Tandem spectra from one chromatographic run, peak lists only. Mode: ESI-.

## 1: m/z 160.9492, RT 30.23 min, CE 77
(60.993, 999)
(61.988, 479)
(72.969, 350)
(85.029, 159)
(92.063, 197)
(92.068, 112)
(99.926, 147)
(115.921, 353)
(116.929, 206)
(143.890, 132)

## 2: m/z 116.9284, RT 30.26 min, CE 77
(60.993, 100)
(99.926, 832)
(100.926, 114)
(116.928, 999)

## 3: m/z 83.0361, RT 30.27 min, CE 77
(66.009, 44)
(66.959, 999)
(83.036, 41)

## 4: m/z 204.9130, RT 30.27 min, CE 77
(56.995, 790)
(59.985, 999)
(61.988, 98)
(72.969, 100)
(79.957, 656)
(92.063, 100)
(92.068, 98)
(114.936, 76)
(166.054, 720)
(204.913, 305)

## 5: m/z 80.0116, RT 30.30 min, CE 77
(54.035, 211)
(61.988, 999)
(63.962, 241)

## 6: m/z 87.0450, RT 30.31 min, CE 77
(55.966, 158)
(70.085, 133)
(87.045, 999)

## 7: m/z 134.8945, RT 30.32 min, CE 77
(61.988, 45)
(69.902, 32)
(73.029, 36)
(76.041, 28)
(97.076, 42)
(99.926, 290)
(100.926, 40)
(134.895, 999)

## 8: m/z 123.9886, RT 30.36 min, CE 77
(56.995, 573)
(59.985, 999)
(61.988, 511)
(69.034, 142)
(82.954, 187)
(84.951, 85)
(92.067, 124)
(97.029, 81)

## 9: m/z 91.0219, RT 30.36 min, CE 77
(59.013, 249)
(59.967, 439)
(65.014, 173)
(74.991, 999)
(75.962, 701)
(91.022, 234)

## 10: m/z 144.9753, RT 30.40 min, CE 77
(61.988, 999)

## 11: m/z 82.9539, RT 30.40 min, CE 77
(66.009, 9)
(66.959, 157)
(82.954, 999)

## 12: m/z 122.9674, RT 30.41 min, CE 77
(56.995, 500)
(59.985, 999)
(61.988, 305)
(82.954, 238)
(109.016, 55)

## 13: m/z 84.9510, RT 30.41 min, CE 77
(68.956, 177)
(84.951, 999)

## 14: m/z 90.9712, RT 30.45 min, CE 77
(59.013, 203)
(59.967, 390)
(65.014, 207)
(74.991, 939)
(75.962, 613)
(90.971, 999)

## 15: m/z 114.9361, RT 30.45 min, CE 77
(59.910, 19)
(71.014, 30)
(73.040, 37)
(97.931, 136)
(114.936, 999)

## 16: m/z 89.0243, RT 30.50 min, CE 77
(50.950, 197)
(89.024, 999)

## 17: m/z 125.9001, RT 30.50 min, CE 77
(61.988, 149)
(69.034, 66)
(71.050, 31)
(107.871, 36)
(125.900, 999)

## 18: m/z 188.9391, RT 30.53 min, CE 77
(56.995, 812)
(59.985, 999)
(188.939, 315)

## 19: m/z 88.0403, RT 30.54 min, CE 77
(54.106, 90)
(57.441, 92)
(58.401, 87)
(65.544, 98)
(78.581, 95)
(86.471, 97)
(88.040, 999)

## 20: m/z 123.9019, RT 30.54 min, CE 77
(56.995, 245)
(59.985, 388)
(61.988, 199)
(62.962, 23)
(69.034, 32)
(82.954, 48)
(84.951, 41)
(92.065, 41)
(109.016, 40)
(123.902, 999)

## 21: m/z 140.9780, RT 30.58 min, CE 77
(56.995, 290)
(59.985, 103)
(60.993, 153)
(61.988, 204)
(74.994, 513)
(75.994, 130)
(78.919, 999)

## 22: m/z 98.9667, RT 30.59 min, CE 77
(54.044, 458)
(60.993, 999)
(74.816, 625)

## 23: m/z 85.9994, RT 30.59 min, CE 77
(68.956, 999)
(70.086, 61)
(85.999, 662)

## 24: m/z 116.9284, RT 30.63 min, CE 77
(60.993, 89)
(99.926, 836)
(100.926, 113)
(116.928, 999)

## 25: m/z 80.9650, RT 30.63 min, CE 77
(61.988, 92)
(80.965, 999)

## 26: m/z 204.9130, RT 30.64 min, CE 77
(56.995, 609)
(59.985, 999)
(72.969, 42)
(79.957, 547)
(92.068, 55)
(97.853, 46)
(114.937, 55)
(166.054, 523)
(204.913, 174)

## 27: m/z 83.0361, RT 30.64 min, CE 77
(66.009, 49)
(66.959, 999)

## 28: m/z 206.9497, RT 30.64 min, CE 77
(56.995, 83)
(59.985, 81)
(61.988, 999)
(92.067, 41)

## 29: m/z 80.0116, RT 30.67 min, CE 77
(60.993, 349)
(61.988, 999)

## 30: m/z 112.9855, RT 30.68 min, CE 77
(68.995, 999)

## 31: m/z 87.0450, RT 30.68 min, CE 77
(78.885, 134)
(87.045, 999)

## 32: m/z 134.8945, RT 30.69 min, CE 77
(61.988, 84)
(65.014, 40)
(89.041, 34)
(99.926, 268)
(123.845, 41)
(134.894, 999)

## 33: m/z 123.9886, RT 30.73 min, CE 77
(56.995, 597)
(59.985, 999)
(61.988, 483)
(65.977, 58)
(69.034, 136)
(82.954, 197)
(84.951, 99)
(92.065, 73)
(120.857, 74)

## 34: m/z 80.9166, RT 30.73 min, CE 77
(61.988, 31)
(80.917, 999)

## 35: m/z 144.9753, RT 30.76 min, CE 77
(61.988, 999)

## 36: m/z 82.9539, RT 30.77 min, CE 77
(66.009, 9)
(66.959, 178)
(82.954, 999)

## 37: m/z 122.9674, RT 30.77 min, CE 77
(56.995, 493)
(59.985, 999)
(61.988, 165)
(81.045, 42)
(82.954, 136)
(92.065, 77)
(104.094, 45)
(109.017, 47)

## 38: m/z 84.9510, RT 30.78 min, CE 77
(51.913, 8)
(57.049, 7)
(64.002, 8)
(64.942, 7)
(66.893, 7)
(68.956, 155)
(84.951, 999)

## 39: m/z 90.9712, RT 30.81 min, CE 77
(59.013, 174)
(59.967, 322)
(65.014, 222)
(74.990, 913)
(75.962, 466)
(75.990, 83)
(90.971, 999)

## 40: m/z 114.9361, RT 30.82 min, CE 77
(71.013, 33)
(97.931, 172)
(114.936, 999)

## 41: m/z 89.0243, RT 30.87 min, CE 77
(51.705, 174)
(52.350, 157)
(60.317, 164)
(65.226, 180)
(89.024, 999)

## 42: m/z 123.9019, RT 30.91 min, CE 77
(56.995, 230)
(59.985, 397)
(61.988, 156)
(69.034, 50)
(82.030, 27)
(82.954, 77)
(84.951, 49)
(91.129, 24)
(109.017, 52)
(123.902, 999)

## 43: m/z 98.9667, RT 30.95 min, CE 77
(60.993, 999)
(72.029, 449)

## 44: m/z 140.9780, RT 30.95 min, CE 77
(50.032, 65)
(56.926, 73)
(56.995, 255)
(60.992, 99)
(61.988, 167)
(74.994, 472)
(75.995, 144)
(78.919, 999)
(98.061, 90)
(126.920, 89)

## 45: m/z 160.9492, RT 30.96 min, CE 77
(60.993, 999)
(61.988, 256)
(72.969, 289)
(83.054, 108)
(85.029, 108)
(92.066, 179)
(99.926, 206)
(115.921, 227)
(116.928, 403)
(143.890, 159)

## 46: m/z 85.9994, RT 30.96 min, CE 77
(68.956, 999)
(82.883, 78)
(85.999, 795)

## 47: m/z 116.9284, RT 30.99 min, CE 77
(60.993, 99)
(99.926, 832)
(100.926, 102)
(116.928, 999)

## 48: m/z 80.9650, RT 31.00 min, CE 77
(50.988, 31)
(61.988, 82)
(70.018, 31)
(80.965, 999)

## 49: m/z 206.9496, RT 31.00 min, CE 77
(56.995, 110)
(59.985, 100)
(61.988, 999)

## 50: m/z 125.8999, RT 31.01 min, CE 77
(61.988, 100)
(69.034, 45)
(85.879, 32)
(87.919, 28)
(89.075, 28)
(92.066, 76)
(97.029, 41)
(125.900, 999)

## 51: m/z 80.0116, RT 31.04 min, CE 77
(61.988, 999)
(63.962, 239)

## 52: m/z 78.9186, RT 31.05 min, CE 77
(56.687, 14)
(58.308, 14)
(59.613, 15)
(61.988, 53)
(63.962, 15)
(78.919, 999)

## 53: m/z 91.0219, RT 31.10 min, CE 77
(59.013, 294)
(59.967, 361)
(65.014, 360)
(74.990, 999)
(75.962, 448)
(91.022, 320)

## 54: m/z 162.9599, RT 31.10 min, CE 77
(56.995, 999)
(59.985, 499)
(61.988, 710)
(78.919, 320)
(90.908, 133)
(92.067, 146)
(115.921, 162)
(122.967, 367)
(140.978, 211)
(145.891, 264)

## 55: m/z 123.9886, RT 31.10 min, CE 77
(52.069, 48)
(56.995, 514)
(59.985, 999)
(61.988, 312)
(69.034, 116)
(81.045, 76)
(82.954, 154)
(109.017, 100)

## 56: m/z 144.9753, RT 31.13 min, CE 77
(61.988, 999)

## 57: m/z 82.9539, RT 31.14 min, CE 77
(66.959, 163)
(82.954, 999)

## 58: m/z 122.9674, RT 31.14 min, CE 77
(56.995, 519)
(59.985, 999)
(60.993, 58)
(61.988, 163)
(81.046, 48)
(82.954, 150)
(84.062, 42)
(92.066, 77)
(109.017, 122)

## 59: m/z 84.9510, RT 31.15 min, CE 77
(52.961, 9)
(68.956, 184)
(84.951, 999)

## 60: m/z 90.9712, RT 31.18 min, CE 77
(53.980, 61)
(59.013, 145)
(59.967, 292)
(65.014, 203)
(66.981, 65)
(73.093, 71)
(74.991, 783)
(75.962, 483)
(90.971, 999)

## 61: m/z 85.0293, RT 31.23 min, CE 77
(68.956, 999)
(85.029, 216)

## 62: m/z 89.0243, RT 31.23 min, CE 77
(52.426, 220)
(53.160, 174)
(58.159, 195)
(59.013, 251)
(66.741, 181)
(89.024, 999)

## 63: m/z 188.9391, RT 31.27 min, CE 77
(56.995, 856)
(59.985, 999)
(114.965, 40)
(188.939, 273)

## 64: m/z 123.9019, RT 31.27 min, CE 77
(56.995, 201)
(59.985, 377)
(61.018, 20)
(61.988, 141)
(69.034, 48)
(82.954, 51)
(84.951, 29)
(92.066, 28)
(109.017, 25)
(123.902, 999)

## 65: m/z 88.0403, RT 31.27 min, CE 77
(59.013, 148)
(75.874, 134)
(88.040, 999)

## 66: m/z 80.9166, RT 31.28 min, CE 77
(60.036, 14)
(80.917, 999)

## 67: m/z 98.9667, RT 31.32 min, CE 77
(60.993, 999)
(92.065, 662)

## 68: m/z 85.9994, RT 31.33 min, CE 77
(68.956, 999)
(85.999, 756)

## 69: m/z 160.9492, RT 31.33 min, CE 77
(60.993, 999)
(61.988, 322)
(72.969, 333)
(85.030, 104)
(92.067, 95)
(99.926, 325)
(115.920, 146)
(116.928, 353)
(143.890, 143)
(144.891, 114)

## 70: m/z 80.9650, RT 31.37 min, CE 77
(61.988, 75)
(69.984, 35)
(80.965, 999)

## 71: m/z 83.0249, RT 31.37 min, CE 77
(66.959, 999)
(83.025, 136)

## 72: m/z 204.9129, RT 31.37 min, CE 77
(56.995, 767)
(59.985, 999)
(72.969, 66)
(79.957, 491)
(92.065, 76)
(114.937, 50)
(114.964, 51)
(147.050, 46)
(166.054, 536)
(204.913, 208)

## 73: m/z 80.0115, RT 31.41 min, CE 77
(61.988, 999)
(63.962, 355)

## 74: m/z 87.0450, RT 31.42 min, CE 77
(59.725, 137)
(67.508, 140)
(72.673, 151)
(73.846, 139)
(81.373, 128)
(87.045, 999)

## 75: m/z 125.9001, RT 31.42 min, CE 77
(61.988, 81)
(82.946, 27)
(84.951, 26)
(125.900, 999)

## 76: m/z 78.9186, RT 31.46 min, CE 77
(51.879, 12)
(55.582, 16)
(60.993, 23)
(61.988, 57)
(65.682, 13)
(65.846, 13)
(70.008, 13)
(78.919, 999)

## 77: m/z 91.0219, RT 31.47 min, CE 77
(54.078, 103)
(58.899, 92)
(59.013, 183)
(59.967, 366)
(74.990, 999)
(75.962, 594)
(91.022, 267)

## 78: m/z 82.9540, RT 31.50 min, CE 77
(66.959, 163)
(82.954, 999)

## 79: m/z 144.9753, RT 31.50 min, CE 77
(61.988, 999)

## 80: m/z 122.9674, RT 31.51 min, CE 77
(56.995, 672)
(59.985, 999)
(60.993, 46)
(61.988, 214)
(82.954, 161)
(93.867, 46)
(96.045, 47)
(120.079, 48)

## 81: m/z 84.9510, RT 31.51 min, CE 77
(52.961, 8)
(68.956, 172)
(84.951, 999)

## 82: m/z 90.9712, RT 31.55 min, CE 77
(59.013, 107)
(59.967, 308)
(65.014, 163)
(74.991, 697)
(75.962, 359)
(81.999, 70)
(90.971, 999)

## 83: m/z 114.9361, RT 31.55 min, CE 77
(71.013, 50)
(81.936, 29)
(92.064, 51)
(97.931, 175)
(114.936, 999)

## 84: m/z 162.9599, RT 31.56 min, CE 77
(56.995, 999)
(59.985, 385)
(61.988, 735)
(78.919, 446)
(101.025, 103)
(115.921, 113)
(120.045, 128)
(122.967, 368)
(140.978, 228)
(145.891, 196)

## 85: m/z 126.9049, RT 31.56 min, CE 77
(79.957, 82)
(92.067, 51)
(126.905, 999)

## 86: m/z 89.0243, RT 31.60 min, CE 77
(52.770, 120)
(55.505, 166)
(55.655, 125)
(58.047, 136)
(59.179, 137)
(81.633, 140)
(89.024, 999)

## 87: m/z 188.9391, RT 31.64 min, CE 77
(56.995, 871)
(59.985, 999)
(188.939, 303)

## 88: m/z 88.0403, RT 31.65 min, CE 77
(51.646, 99)
(55.926, 107)
(62.593, 104)
(65.358, 113)
(68.238, 113)
(88.040, 999)

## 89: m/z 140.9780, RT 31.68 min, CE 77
(56.995, 260)
(59.985, 74)
(60.993, 112)
(61.988, 190)
(74.993, 520)
(75.879, 67)
(75.994, 94)
(78.919, 999)
(97.931, 81)
(98.061, 111)

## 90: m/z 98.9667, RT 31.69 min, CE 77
(53.325, 413)
(58.861, 478)
(60.993, 999)
(85.607, 483)
(91.176, 460)

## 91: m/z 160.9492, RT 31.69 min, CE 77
(56.901, 86)
(60.993, 999)
(61.988, 268)
(72.969, 332)
(85.030, 144)
(91.039, 101)
(99.926, 259)
(115.920, 219)
(116.928, 434)
(143.890, 172)

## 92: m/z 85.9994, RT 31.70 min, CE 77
(68.956, 999)
(85.999, 865)

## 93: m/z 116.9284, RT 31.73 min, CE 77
(60.993, 93)
(99.926, 890)
(100.926, 94)
(116.928, 999)

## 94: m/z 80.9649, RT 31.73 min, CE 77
(61.988, 63)
(70.017, 38)
(80.965, 999)

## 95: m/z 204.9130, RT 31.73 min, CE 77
(56.995, 673)
(59.985, 999)
(72.969, 95)
(79.957, 393)
(92.067, 42)
(114.936, 49)
(116.934, 59)
(162.818, 42)
(166.054, 438)
(204.914, 200)

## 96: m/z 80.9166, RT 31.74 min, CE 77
(61.988, 31)
(80.917, 999)

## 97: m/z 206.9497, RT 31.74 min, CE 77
(56.995, 124)
(59.985, 115)
(61.988, 999)
(206.951, 41)

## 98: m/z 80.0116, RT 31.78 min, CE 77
(51.942, 447)
(53.946, 333)
(61.988, 999)
(63.962, 349)

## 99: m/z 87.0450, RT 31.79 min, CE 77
(85.999, 953)
(86.955, 117)
(87.009, 169)
(87.045, 999)

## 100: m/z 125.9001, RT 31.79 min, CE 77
(54.212, 27)
(61.718, 23)
(61.988, 60)
(81.396, 25)
(84.951, 47)
(125.900, 999)

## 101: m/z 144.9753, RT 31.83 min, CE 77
(56.995, 999)
(60.993, 316)
(61.988, 622)
(99.926, 352)
(100.926, 67)
(100.986, 59)

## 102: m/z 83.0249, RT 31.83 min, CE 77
(66.009, 46)
(66.959, 999)
(83.025, 160)

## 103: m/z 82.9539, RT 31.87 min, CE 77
(66.959, 168)
(82.954, 999)

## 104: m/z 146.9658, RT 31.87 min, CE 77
(61.988, 999)

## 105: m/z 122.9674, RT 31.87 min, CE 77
(56.995, 539)
(59.985, 999)
(61.988, 214)
(66.966, 41)
(82.954, 142)
(92.067, 71)
(109.017, 87)

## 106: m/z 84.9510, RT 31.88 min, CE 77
(68.956, 169)
(84.951, 999)

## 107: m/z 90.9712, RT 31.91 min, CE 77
(59.013, 92)
(59.967, 159)
(65.014, 86)
(74.990, 682)
(75.962, 385)
(90.971, 999)

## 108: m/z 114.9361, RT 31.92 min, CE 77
(73.041, 27)
(92.067, 32)
(97.931, 152)
(114.936, 999)

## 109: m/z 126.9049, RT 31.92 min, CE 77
(51.062, 18)
(59.010, 17)
(65.915, 15)
(66.892, 18)
(70.964, 15)
(79.957, 72)
(104.100, 18)
(126.905, 999)

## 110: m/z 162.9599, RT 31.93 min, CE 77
(56.995, 999)
(59.985, 255)
(61.988, 480)
(78.919, 195)
(92.066, 112)
(115.921, 119)
(122.967, 289)
(145.891, 137)
(150.037, 99)
(156.937, 100)

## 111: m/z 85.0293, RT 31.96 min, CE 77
(51.056, 48)
(68.956, 999)
(85.029, 251)

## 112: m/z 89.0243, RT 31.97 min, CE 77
(73.890, 151)
(89.024, 999)

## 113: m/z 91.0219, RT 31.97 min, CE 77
(59.013, 156)
(59.967, 345)
(74.991, 999)
(75.962, 464)
(91.022, 340)

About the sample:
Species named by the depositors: Mus musculus
Acquired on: Thermo Q Exactive Orbitrap
This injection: material: Feces; chromatography: HILIC; Merck SeQuant ZIC-pHILIC (150 x 2.1mm,5um)
Data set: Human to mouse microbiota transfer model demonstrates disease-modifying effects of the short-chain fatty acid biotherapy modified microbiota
